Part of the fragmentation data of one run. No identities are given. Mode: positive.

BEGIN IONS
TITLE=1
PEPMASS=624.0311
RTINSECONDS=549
622.029 999
540.005 152
477.989 61
558.016 52
455.986 42
475.991 38
393.970 36
624.031 28
413.976 26
331.953 23
END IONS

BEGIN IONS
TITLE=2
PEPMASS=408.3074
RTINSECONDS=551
184.074 999
250.176 408
264.267 399
192.137 282
178.118 247
353.174 247
125.001 225
248.159 216
269.115 216
298.807 206
END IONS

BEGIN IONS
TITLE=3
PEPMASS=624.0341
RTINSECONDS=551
622.029 999
540.005 175
477.988 73
558.015 62
475.993 45
393.970 38
455.982 37
331.952 35
624.031 33
415.971 32
END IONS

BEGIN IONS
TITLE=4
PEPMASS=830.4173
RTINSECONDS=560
830.413 999
184.073 767
609.261 204
592.264 175
217.158 166
374.095 156
591.260 122
576.221 92
503.430 89
812.404 86
END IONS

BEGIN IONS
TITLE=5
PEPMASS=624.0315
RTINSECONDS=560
622.029 999
540.006 133
477.987 54
558.016 54
393.969 41
475.993 37
455.985 33
624.029 27
413.975 26
541.005 22
END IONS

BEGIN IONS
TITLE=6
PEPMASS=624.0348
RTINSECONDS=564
622.029 999
540.005 139
477.987 60
558.014 39
393.967 39
455.987 35
475.993 32
413.977 28
331.953 25
415.971 23
END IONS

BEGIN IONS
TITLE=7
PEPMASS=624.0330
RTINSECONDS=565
622.029 999
540.004 157
477.988 73
558.015 49
455.985 38
393.969 38
475.992 36
624.032 31
331.952 27
415.970 26
END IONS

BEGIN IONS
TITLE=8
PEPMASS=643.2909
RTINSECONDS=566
643.290 999
421.250 56
640.413 49
333.259 49
142.118 47
360.256 47
229.073 45
437.073 45
213.005 45
264.150 45
END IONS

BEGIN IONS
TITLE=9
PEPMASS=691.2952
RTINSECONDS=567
691.294 999
602.017 189
184.066 156
119.085 133
416.928 130
620.397 117
351.700 109
398.193 106
335.158 102
310.190 100
END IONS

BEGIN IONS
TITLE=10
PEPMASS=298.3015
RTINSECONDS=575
298.301 999
102.086 107
139.110 106
257.242 106
233.893 102
119.951 83
256.253 76
115.961 72
207.870 63
117.089 62
END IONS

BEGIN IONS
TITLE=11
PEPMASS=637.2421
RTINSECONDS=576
581.185 999
393.047 495
525.127 401
637.242 386
582.186 374
336.989 361
147.103 146
526.133 114
469.071 91
583.190 72
END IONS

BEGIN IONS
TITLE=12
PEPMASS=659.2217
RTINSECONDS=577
659.222 999
583.190 28
637.239 19
169.985 18
391.124 18
473.573 15
301.114 14
639.247 13
221.119 13
478.182 13
END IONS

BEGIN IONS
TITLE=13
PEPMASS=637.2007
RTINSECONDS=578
581.147 999
336.968 444
393.021 418
525.093 386
637.199 292
582.149 278
526.096 98
469.038 84
147.093 77
394.024 71
END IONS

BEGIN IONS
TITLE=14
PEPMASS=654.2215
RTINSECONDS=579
581.147 999
637.199 713
582.150 368
525.093 339
638.203 321
393.019 289
336.967 125
583.152 73
526.095 72
469.039 67
END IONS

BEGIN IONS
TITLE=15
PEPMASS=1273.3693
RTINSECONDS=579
637.189 999
638.191 339
581.135 305
582.138 109
639.193 58
525.082 33
583.140 23
393.013 14
END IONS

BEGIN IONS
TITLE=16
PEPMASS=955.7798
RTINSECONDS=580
637.188 999
581.135 603
638.191 348
582.138 199
525.082 96
639.193 72
393.013 54
583.140 38
336.961 30
526.086 22
END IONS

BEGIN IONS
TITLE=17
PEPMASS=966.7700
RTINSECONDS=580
637.188 999
659.165 998
581.135 680
638.190 418
660.167 352
582.138 226
661.170 90
525.082 90
639.192 79
583.141 58
END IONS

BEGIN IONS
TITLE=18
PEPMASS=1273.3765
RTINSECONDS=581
637.192 999
581.139 388
638.194 314
582.141 117
639.196 58
525.085 43
583.144 22
393.016 15
END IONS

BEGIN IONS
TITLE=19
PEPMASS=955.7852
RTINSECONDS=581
637.191 999
581.138 697
638.193 365
582.142 214
525.085 122
639.195 88
393.015 69
583.143 47
336.961 36
526.089 35
END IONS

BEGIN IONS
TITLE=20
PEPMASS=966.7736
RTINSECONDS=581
637.190 999
659.168 905
581.137 662
638.192 375
660.169 370
582.141 166
639.193 94
525.085 94
661.176 71
393.016 50
END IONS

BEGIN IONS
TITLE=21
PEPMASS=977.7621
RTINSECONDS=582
659.169 999
660.171 472
637.189 161
661.172 76
638.193 74
581.138 59
677.175 31
662.180 21
639.197 20
582.141 19
END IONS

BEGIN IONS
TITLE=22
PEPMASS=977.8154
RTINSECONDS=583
659.203 999
660.204 354
637.224 139
661.209 80
581.172 60
638.226 51
662.207 19
525.114 17
677.210 13
582.179 12
END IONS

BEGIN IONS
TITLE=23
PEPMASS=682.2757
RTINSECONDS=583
582.172 999
638.227 616
581.166 513
394.039 452
583.174 444
637.226 417
393.033 363
526.112 358
639.229 330
525.109 299
END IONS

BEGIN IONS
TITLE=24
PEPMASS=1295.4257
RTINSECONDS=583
659.202 999
660.209 496
638.229 153
661.208 105
637.225 70
581.166 53
662.204 43
978.296 40
104.092 36
423.180 35
END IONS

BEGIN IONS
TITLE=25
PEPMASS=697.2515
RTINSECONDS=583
659.203 999
660.207 205
581.164 174
637.223 128
393.035 60
638.229 54
582.169 42
525.115 38
659.526 28
677.220 26
END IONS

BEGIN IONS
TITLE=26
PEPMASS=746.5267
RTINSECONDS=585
184.062 999
605.511 391
606.518 187
607.518 115
339.264 106
185.062 80
603.493 74
265.241 73
95.082 65
97.098 65
END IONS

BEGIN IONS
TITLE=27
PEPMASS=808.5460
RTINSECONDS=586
184.065 999
146.975 217
625.487 126
749.479 102
808.553 97
750.481 69
626.499 61
603.516 53
627.502 51
185.067 49
END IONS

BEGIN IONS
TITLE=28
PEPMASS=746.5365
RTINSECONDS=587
184.065 999
605.526 512
606.529 304
135.111 143
607.536 120
185.071 93
744.546 86
603.500 80
97.098 75
345.881 74
END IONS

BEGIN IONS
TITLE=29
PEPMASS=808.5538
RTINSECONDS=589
184.067 999
808.551 195
146.977 185
749.483 172
625.489 140
185.074 94
750.487 87
603.515 82
604.520 64
627.503 62
END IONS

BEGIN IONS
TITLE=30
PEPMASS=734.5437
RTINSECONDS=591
184.066 999
734.536 117
185.067 105
496.321 72
339.275 59
405.213 48
591.555 48
437.170 46
597.874 46
499.381 43
END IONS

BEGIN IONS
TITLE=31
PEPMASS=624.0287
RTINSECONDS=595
622.023 999
539.999 159
477.984 58
558.011 42
393.965 41
475.987 40
455.980 31
331.948 30
415.967 26
624.026 26
END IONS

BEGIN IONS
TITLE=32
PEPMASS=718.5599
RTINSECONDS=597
184.069 999
185.069 184
339.277 147
109.099 129
504.332 113
130.061 104
344.117 88
553.423 88
130.029 87
139.054 83
END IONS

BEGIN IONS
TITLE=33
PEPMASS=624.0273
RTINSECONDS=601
622.023 999
540.001 132
477.983 49
558.010 46
393.964 38
624.027 30
475.990 27
455.981 26
415.965 21
413.971 21
END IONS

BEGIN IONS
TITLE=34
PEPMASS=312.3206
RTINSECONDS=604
312.319 999
133.973 145
203.146 128
254.134 125
284.286 122
130.121 96
176.974 94
50.969 93
137.123 93
266.144 91
END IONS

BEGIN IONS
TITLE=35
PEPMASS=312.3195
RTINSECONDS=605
312.319 999
102.089 207
116.104 129
128.959 109
193.902 104
239.138 104
270.126 104
214.888 99
110.093 96
123.086 93
END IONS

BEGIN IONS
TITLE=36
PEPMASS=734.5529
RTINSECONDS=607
184.069 999
185.073 105
649.324 65
155.986 51
428.149 50
634.294 48
481.677 47
351.251 47
310.317 45
179.102 43
END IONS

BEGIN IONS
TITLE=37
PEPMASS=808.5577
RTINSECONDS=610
146.978 999
808.558 961
184.068 791
625.498 665
749.485 594
603.515 338
626.501 289
750.486 287
604.519 138
627.497 103
END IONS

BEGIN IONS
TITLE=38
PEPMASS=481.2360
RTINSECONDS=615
481.237 999
425.182 156
426.187 135
276.071 130
357.204 127
479.271 119
275.071 117
109.096 109
159.114 102
192.887 93
END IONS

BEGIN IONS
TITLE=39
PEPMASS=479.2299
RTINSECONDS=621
479.228 999
203.804 123
140.058 94
355.239 93
275.111 88
170.092 84
235.920 84
102.083 83
206.883 83
214.933 83
END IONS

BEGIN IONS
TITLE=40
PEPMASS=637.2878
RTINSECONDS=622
353.160 999
637.291 817
165.017 617
581.227 528
582.231 443
297.097 400
354.162 357
241.041 251
525.160 223
161.084 202
END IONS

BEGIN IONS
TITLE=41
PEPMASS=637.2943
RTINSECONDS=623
353.165 999
581.233 954
637.294 465
165.018 455
525.177 279
241.046 277
297.105 249
469.094 175
184.059 173
575.418 162
END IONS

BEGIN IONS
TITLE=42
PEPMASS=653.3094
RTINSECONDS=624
653.310 999
311.129 109
353.169 101
637.312 88
337.019 83
367.190 64
241.053 58
597.252 52
638.310 49
598.253 47
END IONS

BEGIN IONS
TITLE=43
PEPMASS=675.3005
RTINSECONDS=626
675.300 999
643.272 73
657.305 63
321.141 51
367.192 50
623.936 47
251.036 46
407.188 45
184.078 43
224.116 43
END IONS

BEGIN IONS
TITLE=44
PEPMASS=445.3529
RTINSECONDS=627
445.351 999
190.995 185
303.048 182
119.085 178
183.047 174
193.121 170
126.000 151
191.996 151
281.953 151
247.049 145
END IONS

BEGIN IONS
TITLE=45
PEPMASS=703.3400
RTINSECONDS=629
439.135 999
184.069 870
393.175 684
703.342 577
394.188 232
217.153 202
440.143 189
645.297 132
562.524 117
565.539 116
END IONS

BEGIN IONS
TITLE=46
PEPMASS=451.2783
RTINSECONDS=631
451.277 999
337.231 136
184.071 112
418.891 111
113.000 107
258.123 98
155.001 88
203.025 84
346.882 84
168.011 82
END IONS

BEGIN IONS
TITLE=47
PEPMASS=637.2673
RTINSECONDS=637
637.268 999
449.124 354
581.211 145
450.123 80
271.188 65
582.213 55
393.065 51
147.108 43
525.151 32
239.034 29
END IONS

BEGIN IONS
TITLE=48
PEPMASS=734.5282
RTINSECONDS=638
184.062 999
591.517 179
734.527 163
185.067 125
153.118 102
101.063 96
128.932 83
591.460 74
590.531 73
283.201 71
END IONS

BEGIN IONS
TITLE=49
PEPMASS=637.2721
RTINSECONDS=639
637.273 999
449.125 336
581.210 134
450.130 82
582.214 65
269.112 46
287.123 38
147.110 36
271.191 33
159.071 23
END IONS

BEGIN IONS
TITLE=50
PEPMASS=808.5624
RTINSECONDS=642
184.069 999
808.569 235
146.978 205
749.489 126
625.509 107
185.073 78
207.995 76
164.987 52
750.498 48
124.999 41
END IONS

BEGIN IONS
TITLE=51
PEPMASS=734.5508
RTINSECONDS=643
184.069 999
124.999 118
185.077 103
355.181 82
204.085 81
339.288 81
391.220 81
591.487 81
171.039 80
368.013 80
END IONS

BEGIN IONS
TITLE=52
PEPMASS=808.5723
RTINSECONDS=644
184.071 999
146.981 172
808.572 136
625.505 129
749.503 87
626.514 84
207.993 60
604.543 56
750.508 49
133.099 38
END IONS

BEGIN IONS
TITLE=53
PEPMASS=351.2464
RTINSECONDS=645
184.071 999
264.265 506
124.998 266
185.074 129
265.272 114
256.255 104
98.981 86
182.040 60
139.018 59
109.093 58
END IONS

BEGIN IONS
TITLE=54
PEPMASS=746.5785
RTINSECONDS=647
184.075 999
605.556 381
606.559 123
185.078 81
265.255 65
577.526 61
125.003 60
308.299 52
607.560 46
339.290 39
END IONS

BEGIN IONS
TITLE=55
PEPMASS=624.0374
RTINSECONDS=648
622.035 999
540.011 135
558.022 51
477.994 46
475.997 37
393.974 36
624.040 34
455.991 31
413.980 25
415.975 16
END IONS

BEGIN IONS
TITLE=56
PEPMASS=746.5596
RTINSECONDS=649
184.071 999
605.541 395
606.544 187
744.592 81
185.073 56
607.543 55
265.250 41
124.999 34
186.077 32
109.100 28
END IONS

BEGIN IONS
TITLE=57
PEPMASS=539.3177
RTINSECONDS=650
539.319 999
184.070 219
263.233 200
303.730 169
93.072 165
484.215 165
272.810 162
407.129 162
471.160 162
209.118 157
END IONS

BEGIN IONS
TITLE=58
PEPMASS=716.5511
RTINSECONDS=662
264.262 999
184.069 414
518.481 289
252.262 280
265.267 187
282.273 140
536.491 137
519.485 107
506.479 90
537.496 86
END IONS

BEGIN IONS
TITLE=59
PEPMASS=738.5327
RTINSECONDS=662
738.534 999
184.069 379
301.131 109
185.076 93
184.097 91
418.999 79
167.041 70
205.018 67
402.227 64
183.061 63
END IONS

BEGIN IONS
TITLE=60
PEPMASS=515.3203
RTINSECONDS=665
403.197 999
347.134 529
291.073 256
404.196 244
459.260 220
348.140 123
197.035 87
460.261 78
515.315 73
405.213 65
END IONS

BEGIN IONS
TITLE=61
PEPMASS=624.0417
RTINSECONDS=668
622.039 999
540.013 146
477.995 53
558.022 49
413.980 41
476.003 41
455.993 41
393.975 38
415.978 25
331.957 25
END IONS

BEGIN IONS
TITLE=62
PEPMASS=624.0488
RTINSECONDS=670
622.046 999
540.020 144
478.002 82
558.030 46
393.981 40
624.049 38
476.005 32
413.984 26
541.024 25
455.999 24
END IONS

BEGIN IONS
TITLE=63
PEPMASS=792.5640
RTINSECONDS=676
605.550 999
184.074 754
606.554 447
607.553 171
339.286 131
265.251 129
352.281 127
341.303 81
354.299 69
125.000 64
END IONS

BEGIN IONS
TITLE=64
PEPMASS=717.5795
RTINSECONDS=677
184.071 999
538.509 164
539.515 127
556.520 72
339.282 57
284.294 56
520.497 46
272.257 45
266.281 44
386.371 37
END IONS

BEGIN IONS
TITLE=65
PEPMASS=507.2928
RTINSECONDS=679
419.208 999
391.211 568
420.212 564
476.275 230
507.288 185
419.274 169
392.217 160
373.205 155
402.233 135
170.989 130
END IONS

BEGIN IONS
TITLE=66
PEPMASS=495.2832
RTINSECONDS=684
495.284 999
493.211 105
184.074 67
160.875 56
163.102 56
423.176 55
116.968 54
172.982 53
327.937 53
279.089 52
END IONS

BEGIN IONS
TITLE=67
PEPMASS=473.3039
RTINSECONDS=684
361.181 999
305.121 821
249.061 280
362.188 253
417.239 191
304.842 150
148.107 142
341.302 136
193.079 134
325.203 134
END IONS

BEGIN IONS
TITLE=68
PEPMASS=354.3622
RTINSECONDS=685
354.362 999
284.287 633
184.070 138
148.080 137
256.258 111
313.168 108
253.890 93
285.288 90
221.146 84
163.038 83
END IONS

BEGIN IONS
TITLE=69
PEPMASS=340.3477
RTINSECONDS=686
340.347 999
297.221 118
296.148 106
297.166 94
187.021 87
160.131 83
89.896 79
102.089 77
196.905 75
201.864 75
END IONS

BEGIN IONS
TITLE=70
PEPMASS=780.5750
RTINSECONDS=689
184.071 999
389.298 447
307.299 173
185.074 150
146.978 146
390.301 131
392.285 94
365.242 77
420.320 75
595.446 73
END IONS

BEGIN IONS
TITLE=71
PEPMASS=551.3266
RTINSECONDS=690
551.326 999
264.261 197
225.046 130
123.118 117
504.343 117
377.266 113
174.132 111
185.080 110
327.048 108
283.248 106
END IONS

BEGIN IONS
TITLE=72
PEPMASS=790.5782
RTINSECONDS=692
184.078 999
605.565 552
606.567 341
185.079 88
341.312 71
186.085 57
607.569 57
339.295 49
352.292 49
109.103 39
END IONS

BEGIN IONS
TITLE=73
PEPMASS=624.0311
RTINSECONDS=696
622.026 999
540.003 140
558.012 55
477.985 51
475.990 34
393.968 34
455.981 28
413.974 25
415.970 24
624.030 22
END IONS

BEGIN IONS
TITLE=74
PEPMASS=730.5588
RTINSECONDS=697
339.282 999
184.069 540
340.285 221
337.267 174
307.291 161
185.070 147
392.288 146
589.539 146
294.310 136
186.070 126
END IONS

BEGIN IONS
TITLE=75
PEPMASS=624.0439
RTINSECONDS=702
622.040 999
540.014 122
477.997 45
558.026 43
393.977 40
476.001 35
624.043 33
455.995 32
413.985 30
331.958 29
END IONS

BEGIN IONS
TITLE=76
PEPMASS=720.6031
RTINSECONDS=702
184.077 999
359.264 166
185.082 111
186.082 103
266.287 100
360.268 95
125.003 91
131.088 73
279.268 60
164.981 54
END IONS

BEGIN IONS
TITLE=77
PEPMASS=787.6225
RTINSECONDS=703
184.078 999
605.564 203
185.080 105
606.570 86
125.003 31
186.081 31
265.257 25
341.313 22
352.292 20
604.559 20
END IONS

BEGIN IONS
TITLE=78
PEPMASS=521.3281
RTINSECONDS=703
521.327 999
184.075 128
255.101 87
127.004 83
260.974 83
102.094 79
243.180 78
121.106 76
186.909 76
101.036 75
END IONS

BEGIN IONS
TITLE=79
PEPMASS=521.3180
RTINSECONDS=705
521.318 999
184.072 119
481.290 101
420.223 100
447.291 95
197.093 87
419.223 84
124.998 74
129.989 71
402.220 71
END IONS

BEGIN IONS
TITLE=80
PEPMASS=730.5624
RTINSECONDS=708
339.283 999
184.070 747
340.289 255
307.293 150
392.284 127
589.543 91
341.296 76
135.115 72
294.314 69
149.129 64
END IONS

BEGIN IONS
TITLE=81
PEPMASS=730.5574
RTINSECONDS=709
339.282 999
184.069 969
392.284 245
340.284 192
589.542 175
308.288 123
307.292 120
341.288 92
294.307 79
107.083 76
END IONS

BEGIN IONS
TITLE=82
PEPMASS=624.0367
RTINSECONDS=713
622.033 999
540.008 142
558.021 67
477.991 62
624.035 40
393.971 38
475.994 35
415.971 32
331.955 31
455.987 27
END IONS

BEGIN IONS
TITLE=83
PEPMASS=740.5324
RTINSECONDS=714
599.512 999
184.075 514
313.279 506
600.518 427
314.286 182
600.590 149
219.177 140
362.286 115
601.523 108
203.181 107
END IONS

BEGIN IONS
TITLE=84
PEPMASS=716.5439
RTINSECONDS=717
575.520 999
184.078 486
576.523 408
123.121 187
306.288 175
577.525 169
263.244 146
109.105 138
125.008 82
239.243 81
END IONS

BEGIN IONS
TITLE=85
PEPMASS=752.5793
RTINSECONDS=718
184.080 999
361.283 528
185.080 345
386.291 324
164.013 270
385.287 256
95.087 224
363.295 204
186.082 192
362.286 190
END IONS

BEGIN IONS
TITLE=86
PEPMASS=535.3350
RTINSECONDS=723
535.336 999
233.152 49
447.419 46
191.190 44
308.816 44
363.789 40
406.216 40
102.092 40
339.218 39
245.078 38
END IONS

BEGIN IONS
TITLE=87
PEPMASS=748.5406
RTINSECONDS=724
184.077 999
385.281 225
185.079 105
605.557 65
386.285 61
364.266 59
746.614 50
609.531 42
279.271 41
125.002 34
END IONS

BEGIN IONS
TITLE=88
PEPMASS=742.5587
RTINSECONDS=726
184.077 999
601.533 682
602.536 471
603.544 148
605.568 99
337.278 95
163.150 92
123.120 82
245.232 82
125.004 70
END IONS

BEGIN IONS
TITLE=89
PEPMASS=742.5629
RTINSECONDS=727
601.539 999
184.079 786
602.539 404
306.287 120
603.545 120
263.243 119
265.264 114
121.104 103
155.018 99
339.304 97
END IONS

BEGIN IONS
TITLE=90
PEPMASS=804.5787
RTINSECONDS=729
184.079 999
621.505 895
804.576 833
146.986 567
745.504 561
746.512 330
622.516 300
747.517 168
623.511 164
605.571 153
END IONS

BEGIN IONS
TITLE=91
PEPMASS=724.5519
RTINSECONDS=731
361.286 999
362.288 310
364.272 272
203.187 238
266.292 163
279.276 142
583.527 105
133.107 96
131.091 94
119.089 92
END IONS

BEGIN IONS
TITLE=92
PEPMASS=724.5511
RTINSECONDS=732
361.285 999
364.272 233
362.288 195
279.277 153
203.185 113
121.104 112
119.089 109
266.292 105
583.532 80
330.287 74
END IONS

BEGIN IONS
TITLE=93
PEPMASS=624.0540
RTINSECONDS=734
622.051 999
540.024 143
478.005 61
393.984 39
476.010 39
558.034 39
624.053 35
413.990 29
415.987 24
456.003 23
END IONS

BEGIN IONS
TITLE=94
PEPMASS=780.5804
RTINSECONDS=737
184.080 999
146.987 298
780.579 263
597.508 204
721.503 139
575.527 78
598.511 78
722.505 68
185.083 53
599.512 30
END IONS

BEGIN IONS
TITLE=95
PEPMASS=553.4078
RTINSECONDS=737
313.192 999
553.410 444
314.195 198
263.207 134
315.189 101
551.366 88
312.187 43
260.836 36
350.181 35
301.225 35
END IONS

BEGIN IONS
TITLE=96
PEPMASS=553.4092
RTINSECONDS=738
313.191 999
553.409 336
314.194 211
263.205 81
315.190 72
312.183 30
385.196 20
264.208 18
316.203 17
178.993 15
END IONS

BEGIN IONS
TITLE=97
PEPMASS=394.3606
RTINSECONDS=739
394.361 999
134.101 121
323.271 37
322.265 18
135.104 15
324.275 14
175.000 7
308.241 6
END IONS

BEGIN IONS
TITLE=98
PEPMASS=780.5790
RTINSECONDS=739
184.079 999
146.987 526
597.505 393
721.502 289
780.578 274
598.508 151
575.525 150
722.506 97
361.287 90
185.082 76
END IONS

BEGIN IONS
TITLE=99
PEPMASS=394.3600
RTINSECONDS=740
394.359 999
134.101 261
323.270 40
322.263 26
135.105 23
324.270 10
252.181 9
308.247 9
167.040 9
106.068 7
END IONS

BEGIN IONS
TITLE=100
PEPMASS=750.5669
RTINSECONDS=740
361.284 999
184.079 492
390.288 425
362.291 368
292.312 317
387.302 248
185.083 208
203.185 203
119.090 200
171.122 165
END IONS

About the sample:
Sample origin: Homo sapiens
MS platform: maXis
Study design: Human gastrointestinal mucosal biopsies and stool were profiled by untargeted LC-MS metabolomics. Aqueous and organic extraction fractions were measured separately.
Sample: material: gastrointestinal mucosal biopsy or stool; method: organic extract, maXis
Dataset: Human dataset
Accession: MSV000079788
